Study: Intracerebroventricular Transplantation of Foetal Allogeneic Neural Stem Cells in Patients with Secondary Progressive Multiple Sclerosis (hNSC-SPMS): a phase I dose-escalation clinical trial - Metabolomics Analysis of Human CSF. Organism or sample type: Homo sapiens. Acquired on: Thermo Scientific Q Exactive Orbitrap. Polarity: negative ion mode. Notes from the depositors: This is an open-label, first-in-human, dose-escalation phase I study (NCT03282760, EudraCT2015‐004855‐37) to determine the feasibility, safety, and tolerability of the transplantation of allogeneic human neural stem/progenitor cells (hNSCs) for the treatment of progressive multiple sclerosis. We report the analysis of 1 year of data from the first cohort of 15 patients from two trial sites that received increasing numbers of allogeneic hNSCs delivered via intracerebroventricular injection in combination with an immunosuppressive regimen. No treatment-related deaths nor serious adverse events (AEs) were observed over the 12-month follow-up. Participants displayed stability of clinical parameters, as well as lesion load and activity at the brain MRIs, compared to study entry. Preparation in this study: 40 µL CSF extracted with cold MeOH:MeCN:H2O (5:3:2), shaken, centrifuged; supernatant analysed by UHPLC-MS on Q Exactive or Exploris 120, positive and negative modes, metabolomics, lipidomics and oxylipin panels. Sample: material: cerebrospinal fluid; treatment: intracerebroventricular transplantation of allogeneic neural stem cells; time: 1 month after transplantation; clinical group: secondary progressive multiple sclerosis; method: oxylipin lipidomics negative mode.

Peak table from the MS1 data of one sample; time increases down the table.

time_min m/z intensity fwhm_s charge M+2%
4.87 583.029 6.5e4 2 - -
4.87 195.014 5.8e4 1 - -
4.87 506.052 5.6e4 2 - -
4.87 131.070 4.6e4 14 - -
4.87 102.955 3.8e4 14 - -
4.87 659.027 1.3e5 3 1 -
4.87 312.172 8.0e4 16 - -
4.87 505.052 7.1e4 5 - -
4.87 101.932 4.5e4 1 - -
4.87 181.097 3.2e4 9 - -
4.88 299.259 7.1e4 3 - -
4.88 729.179 5.5e4 24 - -
4.88 162.019 3.2e4 23 - -
4.88 183.113 2.8e4 3 - -
4.88 164.981 2.5e4 3 - -
4.88 337.206 2.7e5 3 1 -
4.88 137.071 7.0e4 3 - -
4.88 123.055 6.6e4 24 - -
4.88 167.082 3.7e4 6 - -
4.88 108.044 3.4e4 15 - -
4.88 144.065 2.9e4 9 - -
4.88 163.087 2.7e4 11 - -
4.88 731.178 2.5e4 21 - -
4.88 223.676 2.4e4 4 - -
4.89 106.040 5.5e4 15 - -
4.89 586.987 5.2e4 3 - -
4.89 249.149 5.0e4 3 - -
4.89 429.297 4.8e4 1 - -
4.89 173.081 4.2e4 15 - -
4.89 208.976 4.1e4 2 - -
4.89 327.180 3.9e4 2 - -
4.89 379.156 3.8e4 3 - -
4.89 393.172 3.6e4 11 - -
4.89 743.139 3.4e4 5 - -
4.89 161.893 3.3e4 4 - -
4.89 169.097 3.0e4 24 - -
4.89 148.051 2.7e4 5 - -
4.89 215.053 2.5e4 6 - -
4.89 224.676 2.5e4 1 - -
4.89 224.670 2.5e4 2 - -
4.89 132.056 2.4e4 23 - -
4.89 223.376 3.5e5 2 1 10
4.89 239.446 2.6e5 2 1 13
4.89 483.041 1.5e5 2 1 56
4.89 238.671 1.3e5 3 - -
4.89 451.058 5.9e4 4 - -
4.89 146.982 5.5e4 25 - -
4.89 148.817 3.3e4 3 - -
4.89 463.059 2.5e4 2 - -
4.89 142.050 2.2e4 14 - -
4.90 222.683 1.6e5 3 - -
4.90 157.086 5.0e4 23 - -
4.90 157.097 3.8e4 22 - -
4.90 124.050 2.9e4 5 - -
4.90 231.932 2.9e4 3 - -
4.90 171.019 2.8e4 11 - -
4.90 176.082 2.6e4 2 - -
4.90 134.046 2.5e4 12 - -
4.90 168.102 2.5e4 23 - -
4.90 407.187 1.8e5 6 1 -
4.90 164.821 8.1e4 3 - -
4.90 148.820 4.4e4 2 - -
4.90 159.065 3.6e4 24 - -
4.90 257.212 2.8e4 3 - -
4.90 249.978 2.8e4 23 - -
4.90 222.934 2.4e4 6 - -
4.90 283.228 2.2e4 3 - -
4.91 117.927 6.7e4 25 - -
4.91 154.086 5.0e4 24 - -
4.91 223.119 2.9e4 3 - -
4.92 597.081 2.1e5 2 1 31
4.92 127.086 2.4e4 23 - -
4.92 229.144 2.3e4 23 - -
4.92 369.301 7.1e4 2 - -
4.92 566.347 5.5e4 2 - -
4.92 156.894 4.0e4 14 - -
4.92 255.196 3.5e4 23 - -
4.92 475.175 3.1e4 4 - -
4.92 148.979 2.5e4 5 - -
4.92 633.058 2.1e4 2 - -
4.93 150.066 8.2e4 23 - -
4.93 159.893 4.1e4 23 - -
4.93 425.054 4.0e4 13 - -
4.93 155.082 4.0e4 24 - -
4.93 227.165 3.2e4 23 - -
4.93 164.926 2.7e4 4 - -
4.93 134.035 2.5e4 23 - -
4.93 467.123 7.6e4 4 1 -
4.93 397.159 4.8e4 6 - -
4.93 445.317 3.8e4 2 - -
4.93 183.011 2.5e4 6 - -
4.93 204.940 2.3e4 23 - -
4.94 553.127 1.6e5 2 1 26
4.94 228.966 1.2e5 3 - -
4.94 271.013 6.6e4 3 - -
4.94 530.302 4.6e4 2 - -
4.94 303.003 4.0e4 3 - -
4.94 347.011 3.7e4 2 - -
4.94 409.136 3.3e4 2 - -
4.94 423.193 2.9e4 6 - -
4.94 345.049 2.6e4 2 - -
4.94 173.030 2.3e4 11 - -
4.94 525.060 2.2e4 3 - -
4.94 301.006 3.1e5 2 - -
4.94 419.051 2.7e5 2 - -
4.94 645.066 2.5e5 2 1 45
4.94 441.033 2.0e5 2 1 18
4.94 343.053 1.9e5 3 - -
4.94 347.244 1.0e5 2 1 -
4.94 635.037 9.6e4 2 1 68
4.94 307.195 9.6e4 3 - -
4.94 509.008 6.9e4 2 1 29
4.94 377.038 6.2e4 2 - -
4.94 608.319 6.2e4 2 - -
4.94 302.005 5.5e4 3 - -
4.94 491.090 5.4e4 2 - -
4.94 480.310 5.0e4 3 - -
4.94 166.086 4.9e4 24 - -
4.94 418.959 4.1e4 2 - -
4.94 567.143 3.9e4 2 - -
4.94 689.093 3.9e4 2 - -
4.94 667.047 3.7e4 2 1 -
4.94 713.053 3.1e4 3 1 -
4.94 655.069 3.0e4 7 - -
4.94 577.088 2.8e4 2 - -
4.94 241.119 2.4e4 23 - -
4.94 541.036 2.2e4 4 - -
4.94 759.043 2.1e4 1 - -
4.95 421.047 4.2e4 3 - -
4.96 583.029 8.4e4 2 - -
4.96 584.029 5.3e4 2 1 -
4.96 520.386 2.7e4 2 - -
4.96 483.041 2.0e5 3 1 46
4.96 381.232 1.6e5 3 1 -
4.96 647.109 4.8e4 2 1 -
4.96 341.270 2.6e4 3 - -
4.97 269.212 1.4e5 13 1 -
4.99 425.258 8.0e4 3 1 -
4.99 160.892 4.2e4 24 - -
4.99 469.284 3.5e4 2 - -
4.99 627.496 3.1e4 4 - -
4.99 585.449 2.5e4 3 - -
5.00 567.438 3.5e5 4 1 9
5.00 597.081 2.1e5 3 1 28
5.00 423.074 1.9e5 3 1 48
5.00 643.087 6.5e4 3 1 40
5.00 635.426 5.1e4 3 1 -
5.00 477.129 4.1e4 3 - -
5.00 633.058 3.1e4 2 - -
5.00 309.084 2.4e4 2 - -
5.00 441.033 2.0e5 3 1 19
5.00 472.328 4.1e4 3 - -
5.00 727.443 4.1e4 3 1 -
5.00 289.937 3.1e4 18 - -
5.00 417.211 2.5e4 9 - -
5.00 437.098 2.2e4 1 - -
5.01 419.051 3.5e5 3 1 18
5.01 499.072 2.7e5 3 1 62
5.01 343.053 2.3e5 3 1 12
5.01 228.966 1.7e5 3 - -
5.01 271.013 1.1e5 3 - -
5.01 553.127 9.7e4 3 1 31
5.01 302.005 8.0e4 3 - -
5.01 347.011 6.0e4 3 - -
5.01 303.002 5.6e4 3 - -
5.01 503.067 3.6e4 2 - -
5.01 526.091 3.0e4 3 1 -
5.01 389.059 2.7e4 2 - -
5.01 551.112 2.6e4 6 - -
5.01 391.092 2.5e4 1 - -
5.01 577.088 2.3e4 2 - -
5.01 237.044 2.3e4 3 - -
5.01 391.056 2.3e4 1 - -
5.01 567.143 2.2e4 2 - -
5.02 224.032 1.1e5 4 - -
5.02 377.038 6.5e4 2 - -
5.02 229.965 2.4e4 2 - -
5.02 127.039 2.3e4 10 - -
5.02 566.347 3.0e5 2 1 4
5.02 299.202 2.9e5 2 1 -
5.02 255.233 2.7e5 4 1 -
5.02 347.244 1.7e5 2 1 -
5.02 544.386 1.3e5 2 1 -
5.02 463.234 7.2e4 24 - -
5.02 367.189 6.3e4 2 - -
5.02 227.201 6.3e4 3 - -
5.02 337.215 5.9e4 3 - -
5.02 143.045 5.5e4 24 - -
5.02 199.133 4.8e4 23 - -
5.02 446.161 4.5e4 3 - -
5.02 178.098 4.1e4 23 - -
5.02 351.252 4.0e4 3 - -
5.02 452.278 3.7e4 2 - -
5.02 125.071 3.2e4 23 - -
5.02 281.249 3.1e4 4 - -
5.02 303.989 2.9e4 14 - -
5.02 253.217 2.7e4 5 - -
5.02 556.317 2.5e4 2 - -
5.02 506.325 2.1e4 2 - -
5.03 226.006 2.4e5 4 1 -
5.03 227.004 1.7e5 4 - -
5.03 283.264 1.5e5 4 1 -
5.03 323.221 5.9e4 4 - -
5.03 451.059 4.7e4 6 - -
5.03 634.334 4.0e4 3 - -
5.03 429.286 3.8e4 3 - -
5.03 432.033 2.9e4 4 - -
5.03 116.920 2.5e4 22 - -
5.03 393.105 2.2e4 9 - -
5.04 647.110 3.0e5 3 1 71
5.04 613.075 9.6e4 3 1 37
5.04 653.406 8.1e4 2 1 -
5.04 593.454 7.4e4 3 1 -
5.04 233.028 3.6e4 3 - -
5.04 159.009 3.2e4 3 - -
5.04 594.123 2.8e4 23 3 -
5.04 208.976 2.7e4 8 - -
5.04 701.165 2.6e4 2 - -
5.04 509.101 1.3e5 4 1 -
5.04 307.047 7.4e4 3 - -
5.04 674.129 3.8e4 3 1 -
5.04 291.016 3.6e4 3 - -
5.04 731.067 3.4e4 3 - -
5.04 238.671 3.0e4 4 - -
5.04 611.133 2.6e4 2 - -
5.04 659.081 2.5e4 2 - -
5.05 433.012 7.8e4 5 1 24
5.05 180.972 4.5e4 25 - -
5.05 439.153 2.3e4 22 - -
5.05 160.973 2.2e4 22 - -
5.05 569.068 1.7e5 3 1 35
5.05 559.039 6.1e4 2 1 62
5.05 451.023 2.9e4 3 - -
5.05 342.265 2.8e4 3 - -
5.05 664.421 2.7e4 2 - -
5.08 537.096 7.6e4 4 1 -
5.09 502.375 4.3e4 2 - -
5.09 553.036 2.2e4 4 - -
5.09 597.081 1.2e5 3 1 -
5.09 531.318 8.0e4 3 1 -
5.10 342.960 2.5e4 4 - -
5.10 607.000 2.4e4 3 - -
5.10 607.068 2.1e4 1 - -
5.10 602.089 2.0e5 3 1 34
5.10 274.972 1.7e5 3 - -
5.10 305.964 1.2e5 3 - -
5.10 491.090 1.1e5 3 1 -
5.10 393.017 8.8e4 2 1 21
5.10 561.057 7.5e4 3 1 -
5.10 564.344 6.9e4 2 1 -
5.10 643.058 4.0e4 2 1 -
5.10 533.005 3.9e4 2 - -
5.10 233.924 3.8e4 2 - -
5.10 642.018 3.7e4 2 - -
5.10 317.019 3.4e4 3 - -
5.10 643.015 3.3e4 3 - -
5.10 525.042 2.8e4 8 - -
5.10 637.067 2.6e4 2 - -
5.10 563.036 2.5e4 2 - -
5.10 749.077 2.5e4 2 - -
5.10 165.066 2.5e4 17 - -
5.10 234.921 2.4e4 3 - -
5.10 537.078 2.1e4 2 - -
5.11 635.037 2.7e5 3 1 61
5.11 347.011 2.7e5 3 1 12
5.11 539.093 2.6e5 3 1 29
5.11 232.924 2.5e5 3 - -
5.11 671.100 2.5e5 2 1 46
5.11 350.970 1.8e5 3 1 17
5.11 465.056 1.6e5 3 1 56
5.11 418.959 1.5e5 3 1 25
5.11 667.048 1.3e5 3 1 45
5.11 699.077 1.2e5 4 1 45
5.11 731.067 1.2e5 3 1 49
5.11 653.087 1.1e5 3 1 28
5.11 240.064 1.0e5 4 - -
5.11 306.961 9.4e4 2 - -
5.11 581.048 7.3e4 2 1 34
5.11 643.141 7.0e4 3 1 41
5.11 627.109 6.5e4 3 1 -
5.11 589.070 5.7e4 3 - -
5.11 527.021 5.0e4 2 1 -
5.11 641.016 4.9e4 3 - -
5.11 539.013 4.5e4 3 - -
5.11 713.053 4.0e4 3 1 -
5.11 576.998 3.7e4 2 1 -
5.11 490.998 3.5e4 2 1 -
5.11 638.126 3.5e4 4 - -
5.11 700.982 3.3e4 2 - -
5.11 471.024 3.1e4 2 - -
5.11 639.128 2.9e4 4 - -
5.11 449.313 2.7e4 22 - -
5.11 268.942 2.6e4 2 - -
5.11 320.977 2.5e4 2 - -
5.11 513.059 2.5e4 2 - -
5.11 275.971 2.5e4 3 - -
5.12 645.066 2.1e5 3 1 45
5.12 315.058 2.0e5 2 - -
5.12 507.002 1.3e5 3 1 -
5.12 701.428 1.1e5 2 1 -
5.12 725.323 9.1e4 2 1 -
5.12 623.126 7.8e4 4 1 27
5.12 615.110 3.8e4 3 - -
5.12 389.059 3.7e4 3 - -
5.12 478.294 3.5e4 2 - -
5.12 689.093 3.2e4 3 1 50
5.12 739.338 2.8e4 2 - -
5.12 624.108 2.4e4 2 - -
5.12 675.069 2.2e4 2 - -
5.12 647.110 1.4e5 2 1 64
5.12 698.287 4.8e4 2 - -
5.12 691.399 4.7e4 2 1 -
5.12 701.166 4.4e4 2 - -
5.12 639.035 4.2e4 2 - -
5.12 316.057 3.8e4 4 - -
5.12 300.044 3.5e4 3 - -
5.12 317.054 2.5e4 2 - -
5.12 605.088 2.2e4 3 - -
5.13 659.028 1.5e5 3 1 49
5.13 117.018 2.1e4 17 - -
5.13 165.262 3.4e4 2 - -
5.13 222.679 3.0e4 2 - -
5.13 238.672 2.2e4 6 - -
5.13 257.212 2.1e4 4 - -
5.14 369.141 1.0e5 3 1 15
5.14 415.147 3.8e4 3 - -
5.14 164.818 2.5e4 6 - -
5.15 583.257 1.2e5 3 1 -
5.15 333.138 6.8e4 3 - -
5.16 351.221 3.4e4 3 - -
5.16 363.222 2.1e4 2 - -
5.17 613.076 7.9e4 3 1 32
5.17 553.037 3.5e4 3 - -
5.17 367.244 2.4e4 7 - -
5.17 353.216 3.0e4 6 - -
5.19 477.370 2.7e4 3 - -
5.19 643.087 7.6e4 3 1 34
5.19 224.032 5.3e4 5 - -
5.19 433.011 4.7e4 3 1 -
5.19 431.124 4.3e4 4 - -
5.20 523.062 3.6e5 3 1 31
5.20 597.081 2.2e5 3 1 39
5.20 271.228 8.4e4 3 1 -
5.20 559.039 6.9e4 3 1 68
5.20 569.068 4.4e4 3 1 28
5.20 633.058 4.3e4 3 1 58
5.20 451.023 2.1e4 3 - -
5.21 531.318 6.5e4 3 1 -
5.22 733.137 1.6e5 2 1 42
5.22 723.108 4.5e4 2 1 76
5.23 321.211 1.4e5 3 1 -
5.23 395.247 2.4e4 3 - -
5.23 687.133 2.3e4 2 - -
5.24 694.431 4.8e4 4 1 -
5.24 302.023 2.2e4 4 - -
5.24 300.026 2.4e5 4 - -
5.25 574.091 5.7e4 2 - -
5.26 475.364 3.8e4 2 - -
5.26 248.960 6.4e4 9 - -
5.27 519.104 1.7e5 2 - -
5.27 127.050 1.0e5 11 - -
5.27 130.040 8.8e4 26 - -
5.27 599.060 8.6e4 1 - -
5.28 312.505 3.3e5 4 - -
5.28 301.041 2.7e5 3 - -
5.28 221.049 2.2e5 3 - -
5.28 165.262 2.2e5 2 - -
5.28 301.023 2.1e5 6 - -
5.28 639.183 1.8e5 3 - -
5.28 224.675 1.6e5 1 - -
5.28 223.676 1.4e5 4 - -
5.28 133.068 1.3e5 3 - -
5.29 431.033 2.6e5 8 - -
5.29 136.047 2.6e5 3 - -
5.29 422.191 2.4e5 5 - -
5.29 150.988 2.1e5 3 - -
5.29 242.039 1.8e5 3 - -
5.29 507.030 1.4e5 4 - -
5.29 282.995 1.3e5 4 - -
5.29 164.820 1.2e5 4 - -
5.29 323.221 1.2e5 3 - -
5.29 171.027 8.2e4 4 - -
5.29 435.082 3.3e5 8 - -
5.29 167.019 2.0e5 3 - -
5.29 157.086 8.5e4 3 - -
5.30 100.932 3.5e5 5 - -
5.30 159.975 1.5e5 5 - -
5.30 643.141 1.4e5 3 - -
5.30 598.130 1.4e5 3 - -
5.30 391.019 2.3e5 2 - -
5.30 553.110 2.0e5 3 - -
5.31 599.114 2.0e5 2 - -
5.31 554.110 1.3e5 2 - -
5.31 433.067 1.2e5 2 - -
5.31 655.159 1.4e5 12 - -
5.31 593.082 1.1e5 1 - -
5.31 225.377 1.0e5 2 - -
5.31 145.050 8.2e4 1 - -
5.31 297.582 6.6e4 1 - -
5.31 582.604 6.2e4 2 - -
